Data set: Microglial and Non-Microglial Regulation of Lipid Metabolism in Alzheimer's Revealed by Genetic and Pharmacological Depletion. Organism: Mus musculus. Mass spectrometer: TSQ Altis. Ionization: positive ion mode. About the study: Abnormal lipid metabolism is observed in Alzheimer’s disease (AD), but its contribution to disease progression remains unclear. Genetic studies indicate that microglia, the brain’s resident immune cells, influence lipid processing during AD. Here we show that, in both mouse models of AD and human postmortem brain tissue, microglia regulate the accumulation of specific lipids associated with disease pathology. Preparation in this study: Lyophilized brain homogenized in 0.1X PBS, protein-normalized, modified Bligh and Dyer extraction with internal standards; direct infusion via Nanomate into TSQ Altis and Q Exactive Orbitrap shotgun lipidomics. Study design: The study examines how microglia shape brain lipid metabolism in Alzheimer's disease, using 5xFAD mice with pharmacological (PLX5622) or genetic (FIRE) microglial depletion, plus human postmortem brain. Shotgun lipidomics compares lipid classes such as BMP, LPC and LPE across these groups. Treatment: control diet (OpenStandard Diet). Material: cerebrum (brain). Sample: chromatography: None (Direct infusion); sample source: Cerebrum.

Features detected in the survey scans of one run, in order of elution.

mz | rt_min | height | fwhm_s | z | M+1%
799.6 | 5.25 | 5.7e5 | 277 | 1 | 55
809.6 | 5.25 | 2.3e5 | 278 | - | -
603.5 | 5.25 | 2.1e5 | 8 | - | -
854.6 | 5.25 | 1.9e5 | 14 | - | -
914.9 | 5.25 | 1.7e5 | 273 | - | -
632.5 | 5.25 | 1.3e5 | 22 | - | -
863.0 | 5.25 | 1.2e5 | 265 | - | -
704.4 | 5.26 | 3.3e5 | 10 | - | -
884.7 | 5.26 | 3.2e5 | 3 | - | -
836.6 | 5.26 | 2.3e5 | 285 | - | -
828.6 | 5.26 | 2.1e5 | 259 | - | -
901.5 | 5.26 | 1.3e5 | 270 | - | -
890.3 | 5.26 | 1.2e5 | 270 | - | -
860.1 | 5.26 | 1.2e5 | 4 | - | -
723.6 | 5.28 | 4.1e5 | 23 | - | -
722.1 | 5.28 | 4.0e5 | 4 | - | -
654.5 | 5.28 | 2.6e5 | 6 | - | -
886.7 | 5.28 | 2.2e5 | 5 | - | -
886.0 | 5.28 | 1.8e5 | 10 | - | -
756.0 | 5.28 | 1.6e5 | 6 | - | -
731.8 | 5.28 | 1.5e5 | 26 | - | -
611.5 | 5.28 | 1.3e5 | 10 | - | -
852.9 | 5.28 | 1.2e5 | 8 | - | -
749.6 | 5.29 | 3.9e5 | 10 | - | -
986.8 | 5.29 | 1.2e5 | 16 | - | -
625.4 | 5.29 | 1.2e5 | 24 | - | -
694.5 | 5.30 | 1.1e6 | 38 | - | -
842.6 | 5.30 | 3.0e5 | 265 | - | -
752.3 | 5.30 | 2.8e5 | 7 | - | -
944.6 | 5.30 | 2.2e5 | 8 | 1 | 73
749.2 | 5.30 | 2.0e5 | 269 | - | -
763.2 | 5.30 | 1.8e5 | 5 | - | -
674.7 | 5.30 | 1.7e5 | 9 | - | -
690.0 | 5.30 | 1.3e5 | 21 | - | -
904.9 | 5.30 | 1.2e5 | 18 | - | -
856.6 | 5.32 | 2.8e5 | 3 | - | -
733.0 | 5.32 | 2.3e5 | 6 | - | -
629.4 | 5.32 | 2.3e5 | 5 | - | -
630.1 | 5.32 | 1.9e5 | 3 | - | -
704.8 | 5.32 | 1.6e5 | 6 | 1 | 55
